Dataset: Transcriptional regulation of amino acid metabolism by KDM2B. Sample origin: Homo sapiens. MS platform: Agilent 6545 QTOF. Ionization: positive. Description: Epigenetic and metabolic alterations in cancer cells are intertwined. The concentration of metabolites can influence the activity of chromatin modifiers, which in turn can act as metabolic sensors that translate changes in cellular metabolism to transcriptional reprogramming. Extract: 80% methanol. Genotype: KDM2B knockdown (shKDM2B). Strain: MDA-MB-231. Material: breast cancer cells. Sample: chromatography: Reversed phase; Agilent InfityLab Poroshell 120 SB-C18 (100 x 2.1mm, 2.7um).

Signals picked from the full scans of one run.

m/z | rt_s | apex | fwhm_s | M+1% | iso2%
766.0635 | 87 | 2.3e5 | 4 | - | -
484.1158 | 87 | 1.7e5 | 3 | - | -
200.9738 | 88 | 1.2e6 | 3 | - | -
245.1129 | 88 | 8.7e5 | 3 | - | -
369.0066 | 88 | 7.3e5 | 4 | 18 | -
194.9663 | 88 | 3.4e5 | 3 | - | -
573.9473 | 88 | 3.3e5 | 9 | 13 | -
342.0686 | 88 | 3.3e5 | 4 | - | -
276.9690 | 88 | 3.0e5 | 4 | - | -
356.9771 | 88 | 2.6e5 | 3 | - | -
587.9470 | 88 | 2.6e5 | 4 | - | -
236.9502 | 88 | 2.5e5 | 3 | - | -
200.1387 | 88 | 1.9e5 | 3 | - | -
260.9297 | 88 | 1.6e5 | 3 | - | -
114.0662 | 88 | 1.3e6 | 59 | - | -
484.2751 | 88 | 1.1e6 | 5 | 23 | 6
551.9656 | 88 | 1.0e6 | 9 | 13 | -
112.0506 | 88 | 6.5e5 | 4 | - | -
298.9506 | 88 | 5.7e5 | 4 | - | -
258.9324 | 88 | 4.7e5 | 5 | - | -
320.9323 | 88 | 3.0e5 | 4 | - | -
467.1361 | 88 | 2.8e5 | 6 | - | -
203.2226 | 88 | 2.2e5 | 6 | - | -
222.9136 | 88 | 1.9e5 | 7 | - | -
462.1811 | 88 | 1.6e5 | 6 | - | -
244.0925 | 89 | 1.4e6 | 3 | - | -
104.1072 | 89 | 8.7e5 | 8 | 8 | -
156.1018 | 89 | 4.9e5 | 4 | - | -
288.1950 | 89 | 2.6e5 | 19 | 23 | -
186.0161 | 89 | 2.1e5 | 3 | - | -
311.9820 | 89 | 1.7e5 | 4 | - | -
290.0001 | 89 | 1.6e5 | 4 | - | -
207.0428 | 90 | 1.5e6 | 4 | - | -
106.0501 | 90 | 1.5e6 | 4 | - | -
229.0246 | 90 | 1.1e6 | 3 | - | -
252.1006 | 90 | 3.8e5 | 3 | - | -
237.0533 | 90 | 2.0e5 | 3 | - | -
249.9822 | 90 | 1.8e5 | 4 | - | -
208.0268 | 90 | 7.1e5 | 7 | - | -
235.9958 | 90 | 5.4e5 | 6 | - | -
230.0089 | 90 | 4.3e5 | 7 | - | -
227.0631 | 90 | 3.8e5 | 3 | - | -
310.0518 | 90 | 3.4e5 | 4 | - | -
257.9776 | 90 | 2.0e5 | 5 | - | -
113.0346 | 90 | 1.6e5 | 10 | - | -
217.0675 | 91 | 5.9e5 | 4 | - | -
212.1124 | 91 | 3.5e5 | 4 | - | -
422.0355 | 91 | 3.3e5 | 16 | - | -
606.9182 | 92 | 8.8e5 | 14 | 16 | -
254.5885 | 92 | 2.6e5 | 4 | - | -
251.0690 | 92 | 2.2e5 | 11 | - | -
161.0918 | 92 | 1.9e5 | 3 | - | -
262.0849 | 92 | 1.9e5 | 3 | - | -
197.0528 | 92 | 1.8e5 | 4 | - | -
225.0358 | 92 | 1.6e5 | 4 | - | -
235.6334 | 92 | 1.6e5 | 4 | - | -
196.0730 | 92 | 9.8e5 | 4 | - | -
173.0916 | 92 | 3.4e5 | 4 | - | -
490.0108 | 92 | 2.8e5 | 5 | - | -
260.1961 | 92 | 2.7e5 | 5 | - | -
386.0253 | 92 | 2.2e5 | 3 | - | -
511.9926 | 92 | 1.8e5 | 3 | - | -
218.0546 | 92 | 1.7e5 | 4 | - | -
226.1041 | 93 | 8.0e5 | 4 | - | -
590.0892 | 93 | 4.4e5 | 5 | 24 | -
468.0290 | 93 | 4.3e5 | 4 | 13 | -
322.1056 | 93 | 4.0e5 | 5 | - | -
246.1441 | 93 | 2.9e5 | 5 | - | -
695.1320 | 93 | 2.9e5 | 3 | - | -
267.0582 | 93 | 2.7e5 | 3 | - | -
245.0758 | 93 | 2.7e5 | 4 | - | -
612.0704 | 93 | 2.6e5 | 5 | - | -
717.1155 | 93 | 2.0e5 | 3 | - | -
141.9584 | 93 | 2.0e5 | 8 | - | -
220.0082 | 94 | 3.2e5 | 5 | - | -
255.0943 | 94 | 2.9e5 | 4 | - | -
175.9848 | 94 | 1.7e5 | 7 | - | -
235.1642 | 95 | 1.2e6 | 3 | - | -
190.9920 | 95 | 6.9e5 | 5 | - | -
150.9684 | 95 | 6.4e5 | 22 | - | -
158.9637 | 95 | 5.4e5 | 10 | - | -
164.0913 | 95 | 5.0e5 | 20 | - | -
102.9704 | 95 | 4.0e5 | 7 | - | -
230.1127 | 95 | 3.8e5 | 6 | 22 | -
301.1100 | 95 | 3.2e5 | 3 | - | -
257.1465 | 95 | 2.8e5 | 4 | - | -
282.0080 | 95 | 2.5e5 | 4 | - | -
298.0242 | 95 | 2.2e5 | 3 | - | -
592.9403 | 95 | 1.6e5 | 12 | - | -
95.0163 | 95 | 1.6e5 | 3 | - | -
360.0826 | 95 | 6.0e5 | 3 | - | -
132.9580 | 95 | 5.5e5 | 22 | - | -
149.9606 | 95 | 3.4e5 | 8 | - | -
192.1589 | 95 | 2.0e5 | 8 | - | -
483.9910 | 95 | 1.7e5 | 14 | - | -
149.0118 | 95 | 1.6e5 | 5 | - | -
306.1654 | 96 | 6.8e5 | 3 | - | -
134.9962 | 96 | 3.5e5 | 16 | - | -
131.0529 | 96 | 1.8e5 | 12 | - | -
178.0858 | 97 | 6.5e5 | 5 | - | -
386.0466 | 97 | 5.6e5 | 3 | - | -
234.1443 | 97 | 4.3e5 | 3 | - | -
227.0421 | 97 | 3.6e5 | 4 | - | -
126.0548 | 97 | 2.5e5 | 58 | - | -
166.0861 | 97 | 1.7e5 | 22 | - | -
228.0971 | 97 | 8.9e5 | 3 | - | -
762.0924 | 97 | 2.7e5 | 3 | - | -
542.0681 | 97 | 2.4e5 | 3 | - | -
352.0540 | 98 | 1.3e6 | 3 | - | -
150.0547 | 98 | 7.0e5 | 3 | - | -
158.1173 | 98 | 4.2e5 | 3 | - | -
359.5206 | 98 | 3.1e5 | 3 | - | -
329.0049 | 98 | 2.2e5 | 5 | - | -
185.0760 | 98 | 2.0e5 | 6 | - | -
235.0741 | 98 | 2.0e5 | 3 | - | -
696.1403 | 98 | 1.8e5 | 5 | - | -
113.0345 | 98 | 1.7e5 | 3 | - | -
374.0417 | 99 | 8.9e5 | 8 | - | -
993.1801 | 99 | 8.6e5 | 3 | - | -
671.1478 | 99 | 3.5e5 | 3 | - | -
376.0382 | 99 | 3.1e5 | 7 | - | -
512.5581 | 99 | 3.0e5 | 4 | 92 | -
208.0809 | 99 | 2.8e5 | 3 | - | -
429.1542 | 99 | 2.5e5 | 4 | - | -
191.1457 | 99 | 2.2e5 | 39 | - | -
496.1698 | 99 | 1.8e5 | 3 | - | -
115.0754 | 99 | 1.8e5 | 7 | - | -
275.1098 | 99 | 1.7e5 | 5 | - | -
346.0454 | 99 | 1.4e6 | 8 | - | -
946.7279 | 99 | 6.1e5 | 3 | 93 | -
187.1258 | 99 | 5.7e5 | 43 | - | -
354.0951 | 99 | 5.7e5 | 6 | - | -
1075.8001 | 99 | 5.5e5 | 4 | 89 | -
1100.2669 | 99 | 5.1e5 | 3 | 108 | -
142.0317 | 99 | 4.1e5 | 5 | - | -
173.0907 | 99 | 2.9e5 | 5 | - | -
957.7188 | 99 | 2.4e5 | 3 | - | -
181.0441 | 99 | 1.9e5 | 5 | - | -
324.0851 | 100 | 1.4e6 | 5 | - | -
645.1475 | 100 | 6.6e5 | 5 | 38 | -
245.0587 | 100 | 5.7e5 | 5 | - | -
274.1034 | 100 | 3.7e5 | 5 | - | -
339.1045 | 100 | 3.7e5 | 9 | - | -
321.0854 | 100 | 3.6e5 | 5 | - | -
356.0742 | 100 | 2.8e5 | 6 | - | -
540.1598 | 100 | 2.6e5 | 5 | - | -
1086.7868 | 100 | 2.6e5 | 4 | 86 | -
922.7586 | 100 | 2.0e5 | 3 | - | -
162.0215 | 101 | 8.3e5 | 5 | - | -
124.0584 | 101 | 7.8e5 | 9 | - | -
647.1650 | 101 | 6.4e5 | 5 | - | -
668.0846 | 101 | 3.4e5 | 6 | - | -
307.1010 | 101 | 3.4e5 | 4 | - | -
393.0285 | 101 | 3.0e5 | 6 | - | -
361.0011 | 101 | 2.9e5 | 8 | - | -
322.0701 | 101 | 2.9e5 | 6 | - | -
304.1132 | 101 | 2.2e5 | 5 | - | -
283.2626 | 101 | 1.8e5 | 43 | - | -
491.1558 | 101 | 1.7e5 | 6 | - | -
288.2018 | 101 | 9.3e5 | 5 | - | -
1076.2996 | 101 | 4.2e5 | 4 | 115 | -
144.6050 | 101 | 3.8e5 | 5 | - | -
292.0756 | 101 | 3.4e5 | 6 | - | -
247.1395 | 101 | 3.1e5 | 5 | - | -
653.1254 | 101 | 2.6e5 | 6 | - | -
933.2489 | 101 | 2.2e5 | 4 | - | -
867.9973 | 101 | 1.9e5 | 8 | - | -
140.0372 | 101 | 1.8e5 | 6 | - | -
597.1640 | 101 | 1.7e5 | 3 | - | -
221.9815 | 102 | 1.0e6 | 6 | - | -
158.0443 | 102 | 7.2e5 | 5 | - | -
113.0209 | 102 | 4.5e5 | 5 | - | -
669.0918 | 102 | 3.4e5 | 6 | - | -
944.2357 | 102 | 3.2e5 | 6 | 74 | -
362.0100 | 102 | 2.9e5 | 7 | - | -
251.0687 | 103 | 1.3e6 | 5 | - | -
198.0368 | 103 | 8.4e5 | 5 | - | -
205.0638 | 103 | 6.1e5 | 4 | - | -
659.1371 | 103 | 4.4e5 | 4 | 29 | -
379.1273 | 103 | 4.0e5 | 3 | - | -
233.9812 | 103 | 3.6e5 | 4 | - | -
207.9658 | 103 | 3.5e5 | 8 | - | -
91.0393 | 103 | 3.5e5 | 33 | - | -
815.0833 | 103 | 3.3e5 | 8 | - | -
392.0416 | 103 | 1.7e5 | 3 | - | -
101.0034 | 103 | 9.1e5 | 5 | - | -
190.9631 | 103 | 7.0e5 | 6 | - | -
473.1356 | 103 | 3.9e5 | 4 | - | -
412.1381 | 103 | 3.4e5 | 3 | - | -
229.1541 | 103 | 2.9e5 | 10 | - | -
650.9440 | 103 | 2.4e5 | 5 | - | -
352.0540 | 104 | 8.3e5 | 5 | - | -
80.0250 | 104 | 5.6e5 | 5 | - | -
368.1478 | 104 | 5.5e5 | 4 | - | -
157.0347 | 104 | 5.2e5 | 4 | - | -
231.0970 | 104 | 3.7e5 | 5 | - | -
196.1805 | 104 | 3.2e5 | 4 | - | -
302.1210 | 104 | 2.2e5 | 6 | - | -
526.1799 | 104 | 1.9e5 | 2 | - | -
365.1120 | 105 | 3.4e5 | 4 | - | -
